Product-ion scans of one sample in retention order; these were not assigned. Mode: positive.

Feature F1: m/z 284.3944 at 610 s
98.0925 : 0.60
98.9497 : 0.64
111.1153 : 1.00
174.8627 : 0.66
181.1599 : 0.72
192.8705 : 0.79
217.1046 : 0.62
239.1954 : 0.66
239.8821 : 0.76
242.2456 : 0.66
243.0670 : 0.83
255.1259 : 0.76
266.2934 : 0.78

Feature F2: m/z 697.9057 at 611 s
158.9589 : 0.06
182.0770 : 0.06
195.1321 : 0.06
216.1849 : 0.07
222.9665 : 0.08
226.1301 : 0.06
226.9599 : 0.10
233.1954 : 0.06
236.0605 : 0.05
261.0558 : 0.06
263.1400 : 0.05
279.2375 : 0.06
305.1568 : 0.07
345.2821 : 0.06
357.1553 : 0.07
360.3228 : 1.00
361.3249 : 0.33
361.4060 : 0.07
362.3394 : 0.09
362.9236 : 0.12
363.9260 : 0.06
422.9029 : 0.06
430.9094 : 0.13
431.1953 : 0.06
452.2762 : 0.07
497.1756 : 0.06
522.1552 : 0.06
561.8403 : 0.06
566.4532 : 0.05
632.4925 : 0.05
671.1078 : 0.06
691.3729 : 0.05
694.4342 : 0.06
694.5420 : 0.06
695.4342 : 0.07
696.3367 : 0.06

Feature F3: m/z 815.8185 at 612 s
158.9619 : 0.16
162.9201 : 0.21
179.1037 : 0.20
205.0792 : 0.17
226.9533 : 0.17
245.0257 : 0.16
306.1800 : 0.16
313.2768 : 0.40
314.2779 : 0.17
315.1090 : 0.18
335.2475 : 0.16
337.2690 : 0.17
341.2162 : 0.28
360.8884 : 0.22
384.9088 : 0.17
390.4055 : 0.17
395.2130 : 0.18
404.9122 : 0.18
413.3239 : 0.19
427.2834 : 0.16
450.1971 : 0.19
480.5026 : 0.17
492.8066 : 0.16
497.3073 : 0.58
498.3045 : 0.37
510.0860 : 0.16
537.3141 : 0.21
540.8954 : 0.17
557.2753 : 0.21
559.2758 : 0.57
560.2715 : 0.17
584.3721 : 0.24
699.6600 : 0.16
745.4815 : 0.24
812.5255 : 0.17
813.5129 : 1.00

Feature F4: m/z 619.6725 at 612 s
125.1321 : 0.81
146.1179 : 0.81
205.1561 : 0.81
226.9570 : 0.60
243.9399 : 0.81
251.1564 : 0.95
254.8752 : 0.88
259.1146 : 0.86
263.1275 : 0.72
282.2856 : 1.00
338.3395 : 0.90
339.3551 : 0.71
371.2667 : 0.64
404.9202 : 0.67
421.2339 : 0.64
451.2279 : 0.69
462.8282 : 0.79
476.3287 : 0.60
492.3076 : 0.78
505.6778 : 0.76
514.6080 : 0.69
554.4417 : 0.69
567.0887 : 0.74
572.1941 : 0.97
580.4966 : 0.66
582.3871 : 0.71
582.9088 : 0.95
582.9731 : 0.66
600.7877 : 0.90
615.9285 : 0.64
616.4631 : 0.67
617.4255 : 0.91
617.5201 : 0.43

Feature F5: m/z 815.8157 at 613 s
122.0261 : 0.14
140.0467 : 0.15
141.0658 : 0.15
144.9205 : 0.15
167.1476 : 0.13
216.9196 : 0.15
226.0011 : 0.16
226.9467 : 0.28
239.2411 : 0.16
242.1988 : 0.14
301.1029 : 0.17
309.2333 : 0.13
339.1906 : 0.16
344.6606 : 0.20
373.2351 : 0.14
413.2904 : 0.13
488.0504 : 0.14
495.2953 : 0.19
497.3054 : 0.82
498.3114 : 0.35
499.3050 : 0.18
516.9836 : 0.14
517.2753 : 0.34
518.5559 : 0.14
523.3252 : 0.24
535.2719 : 0.13
557.2713 : 0.26
559.2847 : 0.30
608.9097 : 0.15
745.5078 : 0.18
746.4840 : 0.18
747.4821 : 0.26
748.5216 : 0.14
754.4073 : 0.13
767.4821 : 0.14
813.5107 : 1.00

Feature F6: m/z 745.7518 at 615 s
97.0249 : 0.30
137.0973 : 0.31
155.1012 : 0.27
159.9762 : 0.27
202.1026 : 0.31
215.1409 : 0.24
215.1759 : 0.24
226.9534 : 0.64
237.2197 : 0.26
263.1261 : 0.25
281.0416 : 0.23
297.1788 : 0.27
311.3041 : 0.27
320.8556 : 0.26
326.2495 : 0.32
347.2145 : 0.44
375.1743 : 0.23
377.2314 : 0.26
386.8535 : 0.25
403.2461 : 0.24
413.2646 : 0.31
440.3360 : 0.24
473.8281 : 0.25
491.2433 : 0.38
494.5573 : 0.26
505.3889 : 0.26
537.2613 : 0.30
561.3148 : 0.30
576.4544 : 0.27
606.7448 : 0.25
609.1293 : 0.31
675.4320 : 0.24
709.3774 : 0.57
710.3819 : 0.34
742.4729 : 0.28
743.4666 : 1.00

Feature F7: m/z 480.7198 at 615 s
105.0663 : 0.64
170.0098 : 0.73
244.2993 : 0.89
256.3150 : 0.64
257.3067 : 0.98
281.1717 : 1.00
296.1643 : 0.79
298.1229 : 0.77
334.8123 : 0.84
345.1957 : 0.70
368.7615 : 0.82
372.1625 : 0.70
417.0358 : 0.62
433.1419 : 0.98
477.3363 : 0.84
477.4995 : 0.70
477.7866 : 0.64

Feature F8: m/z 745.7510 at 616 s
121.0607 : 0.23
151.1419 : 0.23
301.1404 : 0.23
307.2206 : 0.49
313.2699 : 0.31
335.2584 : 0.24
337.2732 : 0.26
344.2722 : 0.25
355.2838 : 0.39
388.8529 : 0.22
413.2648 : 0.36
431.9131 : 0.22
455.8151 : 0.25
467.2631 : 0.26
469.2567 : 0.22
476.1572 : 0.23
489.2327 : 0.47
492.2744 : 0.29
493.2760 : 0.22
494.5781 : 0.41
498.3015 : 0.26
526.8336 : 0.23
563.3252 : 0.30
577.4058 : 0.23
586.5746 : 0.43
597.2979 : 0.27
608.4079 : 0.23
653.4697 : 0.25
709.3790 : 0.47
714.5783 : 0.24
725.9799 : 0.24
731.5074 : 0.24
734.4056 : 0.27
743.4629 : 1.00
743.5442 : 0.23
743.6152 : 0.28

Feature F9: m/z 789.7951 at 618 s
121.1023 : 0.04
145.0641 : 0.05
203.0488 : 0.04
226.9512 : 0.04
239.2408 : 0.06
244.0880 : 0.04
276.2157 : 0.04
313.2712 : 0.19
314.2704 : 0.06
315.1934 : 0.11
316.1929 : 0.10
329.2181 : 0.05
441.2451 : 0.11
442.2444 : 0.07
442.2730 : 0.05
452.4877 : 0.05
469.2698 : 0.05
491.2611 : 0.04
492.2746 : 0.06
497.3065 : 0.41
498.3058 : 0.16
499.3152 : 0.07
519.2939 : 0.04
521.2946 : 0.07
533.2681 : 0.07
543.2900 : 0.07
719.3738 : 0.04
719.4719 : 1.00
720.4721 : 0.39
721.4797 : 0.12
722.4893 : 0.05
735.7439 : 0.04
741.4740 : 0.10
742.4682 : 0.04
786.5475 : 0.06
787.5377 : 0.04

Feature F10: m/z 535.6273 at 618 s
72.0421 : 0.09
90.9700 : 0.10
117.0765 : 0.08
131.0861 : 0.10
139.1179 : 0.11
147.1156 : 0.11
160.1375 : 0.08
161.1438 : 0.08
166.1097 : 0.10
166.1328 : 0.09
173.1272 : 0.09
183.1795 : 0.09
199.1519 : 0.08
239.8013 : 0.08
242.2511 : 0.09
244.2062 : 0.09
257.2102 : 1.00
258.2137 : 0.27
261.2186 : 0.34
262.2250 : 0.11
262.2814 : 0.10
277.2220 : 0.09
279.2301 : 0.09
320.9628 : 0.08
335.2570 : 0.72
336.2584 : 0.32
369.0179 : 0.12
371.1539 : 0.12
439.4016 : 0.08
478.3918 : 0.09
495.3027 : 0.22
497.3250 : 0.09
517.4288 : 0.25
518.4301 : 0.12
532.3513 : 0.09
533.3904 : 0.08

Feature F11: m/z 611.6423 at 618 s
91.0573 : 0.57
134.9993 : 0.61
153.1325 : 0.52
169.0979 : 0.55
228.0756 : 0.73
259.2417 : 0.53
268.8379 : 0.68
269.2688 : 0.64
271.2118 : 1.00
277.1822 : 0.64
283.1183 : 0.58
286.2699 : 0.58
288.2394 : 0.78
290.1242 : 0.53
297.0762 : 0.53
313.2682 : 0.83
326.2175 : 0.64
331.2395 : 0.84
355.2168 : 0.58
360.2596 : 0.58
365.2737 : 0.58
366.3089 : 0.58
420.8402 : 0.58
485.3275 : 0.53
559.4852 : 0.75
576.3863 : 0.61
576.8718 : 0.62
582.4039 : 0.61
582.9034 : 0.69
600.4280 : 0.61
600.5219 : 0.96
604.0477 : 0.71
605.9712 : 0.58
608.9437 : 0.62
609.4514 : 0.92
609.9453 : 0.64

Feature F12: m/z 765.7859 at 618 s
97.0309 : 0.21
158.9612 : 0.23
171.1144 : 0.20
180.1430 : 0.19
187.1402 : 0.24
219.1722 : 0.72
226.9469 : 0.35
258.2110 : 0.20
275.2006 : 0.46
298.1266 : 0.22
307.2346 : 0.19
309.0510 : 0.18
313.2772 : 0.76
314.2766 : 0.28
325.0863 : 0.19
335.2521 : 0.19
349.2349 : 0.41
428.2849 : 0.49
429.2789 : 0.21
430.9190 : 0.38
447.3120 : 0.21
467.2633 : 0.26
469.2744 : 0.36
491.2645 : 0.89
492.2759 : 0.26
509.2842 : 0.19
518.2778 : 0.19
519.2930 : 0.76
572.3393 : 0.19
587.4660 : 1.00
588.4697 : 0.56
604.4879 : 0.29
605.4767 : 0.51
606.4786 : 0.26
735.5118 : 0.22
763.5230 : 0.27

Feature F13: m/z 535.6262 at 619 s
95.0865 : 0.06
119.0874 : 0.06
126.1084 : 0.06
133.1032 : 0.07
145.1059 : 0.08
159.1167 : 0.07
163.1124 : 0.08
183.1823 : 0.09
201.1844 : 0.06
202.1848 : 0.07
226.8841 : 0.08
226.9452 : 0.10
239.1023 : 0.07
239.1392 : 0.07
244.2154 : 0.06
257.2094 : 1.00
258.2151 : 0.09
261.2189 : 0.29
262.2196 : 0.06
277.1590 : 0.06
279.1568 : 0.07
280.1951 : 0.07
294.9330 : 0.08
303.8571 : 0.06
335.2576 : 0.46
336.2604 : 0.20
337.2638 : 0.07
444.7273 : 0.07
454.7944 : 0.06
517.4279 : 0.21
518.4283 : 0.10
532.3549 : 0.07
532.5720 : 0.06
532.8585 : 0.16
533.4521 : 0.08
533.5598 : 0.07

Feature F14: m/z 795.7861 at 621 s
124.0431 : 0.18
209.0119 : 0.17
225.1008 : 0.16
226.9597 : 0.17
227.0576 : 0.16
227.1985 : 0.16
232.2198 : 0.23
243.0782 : 0.20
252.8858 : 0.20
271.2440 : 0.18
285.2165 : 0.16
300.2048 : 0.16
313.2729 : 0.20
314.2810 : 0.17
320.8622 : 0.26
359.1871 : 0.18
385.3360 : 0.19
444.7392 : 0.18
456.8345 : 0.21
463.3691 : 0.20
491.2540 : 0.33
492.2695 : 0.30
517.2732 : 0.22
519.2876 : 0.18
521.3072 : 0.18
522.3345 : 0.17
543.2871 : 0.20
553.2721 : 0.18
565.3285 : 0.17
565.3616 : 0.16
592.8005 : 0.22
600.7888 : 0.18
723.5734 : 0.19
791.5331 : 0.32
792.5291 : 0.67
793.4864 : 1.00

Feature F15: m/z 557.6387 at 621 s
119.0872 : 0.51
121.1152 : 0.47
160.9440 : 0.55
172.1177 : 0.59
195.0977 : 0.55
196.9951 : 0.50
202.0572 : 0.58
216.9188 : 0.49
231.1598 : 0.59
254.9530 : 0.64
277.1750 : 1.00
288.9146 : 0.51
316.1570 : 0.76
349.1922 : 0.71
389.1656 : 0.62
397.4170 : 0.50
446.8104 : 0.47
554.3678 : 0.64
554.8809 : 0.80
555.8306 : 0.47

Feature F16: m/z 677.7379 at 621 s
109.1144 : 0.48
110.0351 : 0.38
120.0860 : 0.45
185.1282 : 0.38
199.1487 : 0.51
206.1450 : 0.37
220.1490 : 0.36
243.1372 : 0.32
250.1496 : 0.40
270.2552 : 0.40
303.3192 : 0.39
307.2292 : 0.66
314.2845 : 0.36
331.1700 : 0.36
338.3463 : 0.62
363.9204 : 0.45
382.4159 : 0.40
408.7506 : 0.33
421.2476 : 0.33
447.2016 : 0.32
448.2374 : 0.42
449.1984 : 0.35
455.1731 : 0.33
456.8388 : 0.42
473.9173 : 0.37
490.8266 : 0.32
514.8802 : 0.32
539.6109 : 0.34
541.8134 : 0.40
551.0558 : 0.41
594.4020 : 0.34
611.9261 : 0.34
640.5267 : 0.34
674.5023 : 0.37
674.7540 : 0.35
675.4634 : 1.00

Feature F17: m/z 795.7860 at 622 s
144.9197 : 0.14
163.1143 : 0.15
171.0955 : 0.13
179.1368 : 0.12
201.1639 : 0.12
221.1532 : 0.14
233.1877 : 0.12
240.2350 : 0.13
248.2111 : 0.13
313.2617 : 0.19
313.2899 : 0.14
320.8563 : 0.16
333.2366 : 0.17
388.8567 : 0.18
407.1903 : 0.13
445.1706 : 0.12
458.8390 : 0.12
475.4002 : 0.12
486.3261 : 0.17
491.2542 : 0.22
492.2595 : 0.12
496.2886 : 0.12
517.2782 : 0.32
518.2715 : 0.27
519.2849 : 0.20
520.2986 : 0.27
540.3034 : 0.12
543.3049 : 0.18
611.4377 : 0.13
727.4739 : 0.12
753.4089 : 0.26
785.2642 : 0.13
791.5201 : 0.15
792.5179 : 0.46
793.4962 : 0.42
793.5359 : 1.00

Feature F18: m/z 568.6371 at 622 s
109.1059 : 0.10
112.0920 : 0.07
136.0319 : 0.07
158.9632 : 0.29
180.0622 : 0.09
185.1928 : 0.09
186.8837 : 0.08
226.9505 : 1.00
243.0901 : 0.08
257.0474 : 0.07
263.2318 : 0.08
269.3004 : 0.07
281.1642 : 0.07
286.2384 : 0.07
294.9389 : 0.21
297.9915 : 0.08
298.8611 : 0.07
302.2626 : 0.07
313.2745 : 0.10
362.9272 : 0.60
363.9269 : 0.07
398.4085 : 0.07
430.9122 : 0.31
430.9941 : 0.09
431.4691 : 0.07
450.3496 : 0.08
494.8411 : 0.09
498.8862 : 0.13
498.9307 : 0.08
507.7700 : 0.08
532.3549 : 0.07
532.8502 : 0.10
538.2841 : 0.09
565.4337 : 0.14
566.4006 : 0.09
566.8898 : 0.14

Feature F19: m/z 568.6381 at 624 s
147.0836 : 0.18
152.0405 : 0.18
166.0869 : 0.30
226.9515 : 0.49
254.1366 : 0.21
254.2794 : 0.17
278.2522 : 0.17
286.2452 : 0.17
288.9312 : 0.17
291.0593 : 0.17
294.9367 : 0.64
315.2336 : 0.16
362.9232 : 1.00
363.2671 : 0.18
363.9280 : 0.16
393.1120 : 0.21
430.9154 : 0.39
431.9116 : 0.17
457.7144 : 0.17
458.8348 : 0.19
490.8653 : 0.17
500.0514 : 0.16
527.0007 : 0.16
532.8546 : 0.19
533.3464 : 0.17
533.8475 : 0.25
543.3883 : 0.25
556.1486 : 0.16
565.6729 : 0.18
566.4783 : 0.15

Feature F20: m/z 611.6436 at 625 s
95.0843 : 0.36
107.0868 : 0.36
109.1039 : 0.30
173.1503 : 0.55
177.1556 : 0.30
185.1304 : 0.31
215.1345 : 0.33
243.1722 : 0.58
270.2403 : 0.39
277.1349 : 0.31
277.1945 : 0.32
283.2100 : 0.60
330.2576 : 0.33
333.2503 : 0.58
335.2581 : 0.61
336.2752 : 0.31
359.7676 : 0.33
487.3402 : 0.33
509.5699 : 0.34
542.8878 : 0.31
574.3480 : 0.29
576.8926 : 0.30
581.2308 : 0.44
585.1712 : 0.33
594.4592 : 0.32
595.4980 : 0.34
600.4222 : 0.31
600.9363 : 0.38
603.3318 : 0.29
604.3978 : 0.34
606.2728 : 0.31
608.9387 : 0.70
609.4440 : 1.00
609.9449 : 0.50

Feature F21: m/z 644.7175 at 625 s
130.9854 : 0.17
150.9752 : 0.19
151.0730 : 0.17
155.9544 : 0.16
158.9632 : 0.29
162.1096 : 0.16
226.9485 : 0.20
265.1208 : 0.22
280.0377 : 0.18
280.2542 : 0.16
283.2033 : 0.21
296.2013 : 0.17
349.0244 : 0.16
362.9319 : 0.21
416.3106 : 0.29
418.2872 : 0.16
433.3106 : 0.16
437.2962 : 0.17
446.3292 : 0.48
448.2929 : 0.31
448.3316 : 0.16
494.5758 : 0.26
508.6854 : 0.16
544.6510 : 0.21
573.3851 : 0.18
601.0563 : 0.16
611.4209 : 1.00
611.7096 : 0.22
611.9249 : 0.77
612.4243 : 0.26
612.9312 : 0.25
625.7556 : 0.17
636.4330 : 0.17
640.5761 : 0.19
641.9782 : 0.19
642.4677 : 0.58

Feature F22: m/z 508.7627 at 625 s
140.1402 : 0.47
166.9976 : 0.42
226.9569 : 0.51
227.9487 : 0.44
329.1809 : 0.42
344.3413 : 0.39
371.1581 : 0.39
430.3335 : 0.47
439.1457 : 0.36
451.7999 : 0.51
467.3348 : 0.56
476.7551 : 0.54
477.2108 : 0.38
491.4282 : 0.42
492.4304 : 0.75
492.5311 : 1.00
492.9398 : 0.49
498.9887 : 0.43
506.2775 : 0.45
506.5622 : 0.43

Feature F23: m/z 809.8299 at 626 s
185.0405 : 0.13
201.0341 : 0.13
301.0907 : 0.12
305.2407 : 0.12
313.2722 : 0.18
315.1043 : 0.11
319.2278 : 0.12
371.1629 : 0.17
377.2626 : 0.13
401.1351 : 0.13
415.1546 : 0.12
425.2140 : 0.18
457.2070 : 0.11
497.3053 : 0.68
498.3076 : 0.24
508.3619 : 0.12
529.3192 : 0.11
556.3268 : 0.12
569.3275 : 0.30
570.3293 : 0.27
583.3409 : 0.11
625.3846 : 0.34
639.4095 : 0.24
669.4198 : 0.11
679.4133 : 0.11
721.4456 : 1.00
722.4544 : 0.36
723.4490 : 0.13
733.4716 : 0.16
745.4837 : 0.56
746.4873 : 0.12
761.4770 : 0.11
791.5237 : 0.31
792.5320 : 0.11
793.5469 : 0.11
807.5198 : 0.24

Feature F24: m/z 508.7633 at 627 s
105.0680 : 0.42
144.1016 : 0.46
191.0798 : 0.54
209.0518 : 0.45
218.8864 : 0.49
230.1952 : 0.56
256.3019 : 0.62
262.8575 : 0.45
273.1870 : 0.46
303.1869 : 0.41
306.8896 : 1.00
317.6618 : 0.66
321.8605 : 0.44
341.2133 : 0.41
371.1677 : 0.47
387.3573 : 0.62
395.1464 : 0.47
397.2505 : 0.42
402.8573 : 0.55
408.2510 : 0.46
438.2743 : 0.54
439.1292 : 0.56
440.9528 : 0.58
442.1110 : 0.54
456.9484 : 0.82
464.5168 : 0.84
492.4139 : 0.48
492.5560 : 0.53
497.5803 : 0.75
506.4032 : 0.52
507.1872 : 0.51

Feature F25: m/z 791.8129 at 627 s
137.9253 : 0.32
207.1343 : 0.29
226.9503 : 0.40
243.0808 : 0.43
245.1826 : 0.30
305.1720 : 0.29
309.2403 : 0.80
315.1954 : 0.28
335.3103 : 0.30
336.2656 : 0.29
479.2911 : 0.26
493.2742 : 1.00
494.2938 : 0.38
497.2989 : 0.44
498.2998 : 0.39
509.5965 : 0.27
514.3059 : 0.27
517.2666 : 0.78
518.2711 : 0.46
520.2957 : 0.35
533.2620 : 0.34
535.2916 : 0.30
536.2869 : 0.27
543.2880 : 0.76
544.2928 : 0.30
596.7122 : 0.29
629.4940 : 0.34
652.3588 : 0.30
655.8856 : 0.27
659.3862 : 0.27
671.8095 : 0.29
721.4863 : 0.30
749.4814 : 0.26
754.3321 : 0.30
788.4557 : 0.28
789.5119 : 0.94

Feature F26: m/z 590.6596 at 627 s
107.0805 : 0.48
116.0705 : 0.57
121.1018 : 0.45
135.1144 : 0.41
166.1654 : 0.42
171.0603 : 0.40
177.1608 : 0.39
184.8844 : 0.78
205.1231 : 0.51
252.8820 : 1.00
265.1724 : 0.44
294.9319 : 0.40
297.1401 : 0.53
313.2230 : 0.41
313.2758 : 0.62
318.2792 : 0.45
321.8748 : 0.41
335.2556 : 0.61
339.2643 : 0.43
377.1985 : 0.54
379.1999 : 0.40
449.3240 : 0.44
454.8580 : 0.41
456.8336 : 0.44
492.2726 : 0.39
503.3138 : 0.43
512.5474 : 0.47
537.8040 : 0.55
545.4032 : 0.44
555.8576 : 0.48
556.3503 : 0.48
572.3988 : 0.40
587.4346 : 1.00
588.3713 : 0.47
588.4319 : 0.46
588.5692 : 0.40

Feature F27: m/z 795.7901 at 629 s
107.0308 : 0.12
109.0993 : 0.11
118.0574 : 0.11
119.0866 : 0.14
121.1015 : 0.12
137.1128 : 0.11
138.1353 : 0.12
158.9653 : 0.19
203.0490 : 0.15
217.1933 : 0.18
226.9491 : 0.30
236.2099 : 0.10
252.8667 : 0.11
309.2424 : 0.23
318.8857 : 0.11
325.1666 : 0.11
334.2608 : 0.11
362.9247 : 0.14
491.2651 : 0.15
493.2722 : 0.85
494.2766 : 0.30
497.3068 : 0.20
499.3222 : 0.11
517.2755 : 1.00
518.2814 : 0.12
519.2900 : 0.53
520.2953 : 0.50
521.3046 : 0.11
543.2893 : 0.19
544.2909 : 0.17
592.8163 : 0.12
593.8094 : 0.15
791.5283 : 0.20
792.5135 : 0.45
793.5389 : 0.55
793.6179 : 0.22

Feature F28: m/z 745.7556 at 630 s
105.0698 : 0.18
124.0114 : 0.27
135.0770 : 0.23
152.1161 : 0.21
156.1353 : 0.40
158.9608 : 0.23
163.1495 : 0.19
182.2363 : 0.19
200.9489 : 0.35
226.9502 : 0.56
307.2271 : 0.44
308.2238 : 0.26
315.2221 : 0.19
320.8601 : 0.20
335.2483 : 0.25
336.8268 : 0.22
337.2689 : 0.25
362.9323 : 0.20
441.2734 : 0.18
467.2578 : 1.00
468.2580 : 0.50
472.8987 : 0.26
508.5759 : 0.21
519.2944 : 0.31
519.5026 : 0.23
567.4379 : 0.21
585.4565 : 0.30
608.8850 : 0.38
609.3073 : 0.21
610.4989 : 0.18
611.9429 : 0.19
645.4734 : 0.23
709.3730 : 0.39
743.4458 : 0.33
743.6075 : 0.22
743.6564 : 0.20

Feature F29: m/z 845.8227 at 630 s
97.0283 : 0.04
131.0852 : 0.04
140.9843 : 0.04
185.1435 : 0.05
187.0627 : 0.04
187.1525 : 0.04
201.1307 : 0.04
239.1376 : 0.05
243.9372 : 0.04
257.2449 : 0.04
267.2040 : 0.04
329.1725 : 0.04
333.1485 : 0.05
333.1775 : 0.05
359.2600 : 0.06
368.2283 : 0.04
371.1782 : 0.04
371.2549 : 0.04
425.2082 : 0.04
521.3033 : 0.07
543.2911 : 1.00
543.5583 : 0.04
544.2937 : 0.15
545.2949 : 0.11
662.4998 : 0.05
666.5161 : 0.04
687.3172 : 0.04
773.1532 : 0.04
777.5113 : 0.05
778.5225 : 0.04
783.5020 : 0.06
790.9263 : 0.05
803.4271 : 0.06
816.5368 : 0.04
831.8694 : 0.04
843.5639 : 0.11

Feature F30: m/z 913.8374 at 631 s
299.0678 : 0.02
347.1912 : 0.04
543.2912 : 0.21
544.2968 : 0.07
583.2852 : 0.02
778.4971 : 0.02
845.5172 : 1.00
846.5211 : 0.46
847.5232 : 0.24
848.5263 : 0.05
867.4964 : 0.08
868.5107 : 0.03
909.6626 : 0.02
910.6399 : 0.03
911.5684 : 0.02

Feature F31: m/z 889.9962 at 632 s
221.1144 : 0.17
278.2119 : 0.15
291.1810 : 0.19
310.1977 : 0.16
353.1884 : 0.16
362.9328 : 0.15
414.3035 : 0.17
464.3918 : 0.16
489.2699 : 0.17
501.3456 : 0.21
527.3348 : 0.15
531.2367 : 0.15
563.3027 : 0.24
564.3230 : 0.20
565.2880 : 0.15
573.2878 : 0.26
574.2888 : 0.20
591.2636 : 0.28
597.4358 : 0.17
609.2612 : 0.29
609.2958 : 0.41
616.4211 : 0.21
656.4529 : 0.22
683.4371 : 0.16
685.4638 : 0.80
686.4629 : 0.33
687.4636 : 0.33
769.5599 : 0.26
769.9208 : 0.15
770.5663 : 0.49
787.5605 : 0.64
788.5634 : 0.27
821.5071 : 0.16
860.4169 : 0.15
886.5137 : 1.00
887.5035 : 0.43

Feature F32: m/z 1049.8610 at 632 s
158.9653 : 0.10
226.9464 : 0.09
283.0889 : 0.06
300.0762 : 0.06
368.8706 : 0.07
391.3105 : 0.06
446.9013 : 0.06
457.3562 : 0.06
543.2859 : 0.21
544.2980 : 0.07
545.1933 : 0.05
565.2845 : 0.06
575.4871 : 0.06
576.2892 : 0.06
583.2859 : 0.17
584.2855 : 0.10
654.9932 : 0.07
659.3546 : 0.05
709.5356 : 0.14
712.3312 : 0.05
751.3445 : 0.07
845.5168 : 1.00
846.5189 : 0.55
847.5288 : 0.15
849.3801 : 0.06
867.4966 : 0.10
867.5684 : 0.06
868.5110 : 0.10
869.5076 : 0.06
910.1625 : 0.06
913.5263 : 0.06
1003.4855 : 0.20
1004.4826 : 0.08
1005.6278 : 0.07
1010.9653 : 0.06
1047.5907 : 0.06

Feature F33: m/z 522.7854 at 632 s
129.0522 : 0.25
173.1317 : 0.23
184.8844 : 0.48
185.1332 : 0.27
197.1204 : 0.30
200.9523 : 0.23
221.9143 : 0.25
226.9461 : 0.25
252.8746 : 0.38
253.2491 : 0.27
262.2448 : 0.26
267.1039 : 0.25
270.3167 : 0.35
271.3180 : 0.24
307.1461 : 0.24
320.8693 : 0.29
360.6699 : 0.23
362.1528 : 0.26
382.1310 : 0.26
385.2101 : 0.29
385.8795 : 0.25
390.8466 : 0.42
404.3564 : 0.34
418.2421 : 0.25
440.3721 : 0.23
445.3300 : 0.24
453.9545 : 0.26
456.8377 : 0.23
483.2373 : 0.24
484.2920 : 0.32
485.2953 : 0.37
488.3159 : 0.28
519.4722 : 0.26
520.5820 : 1.00
520.8291 : 0.29
520.9608 : 0.30

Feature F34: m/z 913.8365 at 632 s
164.0611 : 0.03
194.0481 : 0.03
299.0699 : 0.04
333.2619 : 0.03
344.2561 : 0.03
359.2617 : 0.04
360.2619 : 0.03
408.2108 : 0.02
521.3037 : 0.03
531.2665 : 0.03
543.2901 : 0.34
544.2928 : 0.13
545.2919 : 0.05
565.4550 : 0.03
583.2710 : 0.05
584.2180 : 0.03
631.2689 : 0.03
672.8929 : 0.02
748.8278 : 0.02
780.0590 : 0.03
798.2763 : 0.03
840.6353 : 0.03
841.6799 : 0.02
845.5184 : 1.00
846.5227 : 0.71
847.5195 : 0.17
848.5259 : 0.08
867.4977 : 0.07
867.6005 : 0.02
868.5117 : 0.05
868.8025 : 0.03
869.1486 : 0.03
909.7376 : 0.03
910.0797 : 0.02
911.6000 : 0.03
911.6494 : 0.03

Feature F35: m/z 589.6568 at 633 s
156.0746 : 0.53
161.0901 : 0.43
163.1473 : 0.51
164.9211 : 0.52
171.0669 : 0.49
174.1464 : 0.69
184.9221 : 0.55
229.1277 : 0.44
232.2042 : 0.54
238.9106 : 0.54
243.1149 : 0.49
261.2245 : 0.77
268.1879 : 0.47
269.3362 : 0.49
278.9430 : 0.45
280.2706 : 0.44
292.1363 : 0.51
313.2678 : 0.70
314.2787 : 0.41
326.3095 : 0.43
333.2401 : 0.62
335.2598 : 1.00
336.2655 : 0.47
362.9181 : 0.63
363.1797 : 0.43
364.2157 : 0.54
405.2251 : 0.47
407.2987 : 0.41
463.3055 : 0.89
503.3405 : 0.54
526.9960 : 0.50
556.4910 : 0.53
568.3972 : 0.46
586.4503 : 0.68
587.4141 : 0.61
587.5492 : 0.53

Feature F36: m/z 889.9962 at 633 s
164.9211 : 0.32
174.1386 : 0.29
181.0514 : 0.32
226.9503 : 0.39
305.1321 : 0.29
335.2264 : 0.35
338.2571 : 0.32
441.2908 : 0.30
453.2510 : 0.36
475.3177 : 0.33
477.3414 : 0.38
494.5695 : 0.38
497.3007 : 0.30
501.3705 : 0.43
532.3265 : 0.33
550.2495 : 0.32
560.2259 : 0.38
591.2626 : 0.37
609.2689 : 1.00
610.2712 : 0.34
633.2949 : 0.61
640.3994 : 0.31
673.4471 : 0.41
685.4586 : 0.81
686.4662 : 0.55
687.5016 : 0.34
701.4638 : 0.32
702.8948 : 0.32
769.5557 : 0.54
787.5734 : 0.72
872.5074 : 0.30
886.5134 : 0.50
886.6448 : 0.30
887.4294 : 0.30
887.5123 : 0.39
887.7227 : 0.32

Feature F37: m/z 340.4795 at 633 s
95.0842 : 0.19
109.1038 : 0.19
114.0896 : 0.24
121.0996 : 0.20
124.0450 : 0.19
128.1045 : 0.23
139.1103 : 0.35
146.0213 : 0.22
158.1512 : 0.20
209.2186 : 0.18
237.2097 : 0.17
255.0255 : 0.17
265.2729 : 0.27
269.2937 : 0.25
311.1065 : 0.19
321.3170 : 0.43
322.3170 : 0.17
338.2503 : 0.18
338.2750 : 0.19
338.3414 : 1.00

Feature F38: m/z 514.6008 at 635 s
126.0856 : 0.46
152.9792 : 0.32
173.1526 : 0.36
220.0832 : 0.41
226.9502 : 0.64
238.9352 : 0.28
243.2793 : 0.31
310.8362 : 0.32
311.7209 : 0.30
329.1733 : 0.32
348.1733 : 0.40
414.2918 : 0.28
428.3045 : 0.28
445.3300 : 0.26
453.7857 : 1.00
471.8058 : 0.28
474.4702 : 0.53
475.5085 : 0.34
486.2426 : 0.34
486.2733 : 0.35
489.8164 : 0.56
503.2957 : 0.31
511.3232 : 0.45
511.4137 : 0.34
511.8279 : 0.31

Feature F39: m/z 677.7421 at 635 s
155.0703 : 0.45
171.0610 : 0.45
179.1094 : 0.47
186.0863 : 0.50
199.0881 : 0.47
200.9530 : 0.39
227.9566 : 0.43
249.8963 : 0.43
253.1436 : 0.45
274.1405 : 0.39
287.1367 : 0.39
312.0852 : 0.41
381.4063 : 0.44
391.2582 : 0.42
415.7131 : 0.45
452.8934 : 0.41
467.2465 : 0.46
492.4781 : 0.42
492.5664 : 0.40
495.3127 : 0.45
512.2661 : 0.49
539.8572 : 0.46
540.3520 : 0.40
563.7222 : 0.45
591.3946 : 0.84
612.5279 : 0.40
640.4681 : 0.57
641.4395 : 0.53
653.4238 : 0.40
673.0482 : 0.43
674.4379 : 0.42
674.5341 : 1.00
675.3494 : 0.49
675.3959 : 0.64
675.4630 : 0.99
675.5466 : 0.44

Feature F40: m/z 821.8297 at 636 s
111.0449 : 0.46
123.1132 : 0.41
124.1221 : 0.38
164.9230 : 0.49
171.1182 : 0.42
174.1326 : 0.50
175.1476 : 0.52
184.8835 : 0.39
185.1324 : 0.42
213.1243 : 0.41
219.1240 : 0.45
226.9469 : 0.40
303.2376 : 0.37
309.1709 : 0.49
357.2303 : 0.45
361.2809 : 0.43
398.7564 : 0.59
409.3235 : 0.45
430.9185 : 0.45
435.1703 : 0.46
466.5348 : 0.69
469.5074 : 0.52
517.2716 : 1.00
518.2876 : 0.47
537.3248 : 0.43
543.2816 : 0.43
545.3088 : 0.59
576.8849 : 0.40
589.3732 : 0.45
659.4697 : 0.39
661.4902 : 0.82
723.4532 : 0.47
779.4168 : 0.56
804.5367 : 0.61
818.5499 : 0.82
819.5629 : 0.94

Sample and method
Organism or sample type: Cyanobacteria
Mass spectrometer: maXis
Preparation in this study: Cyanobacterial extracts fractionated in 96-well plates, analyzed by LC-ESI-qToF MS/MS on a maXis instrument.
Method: LC-ESI-qToF MS/MS, maXis
Title: Cyanobacteria
Accession: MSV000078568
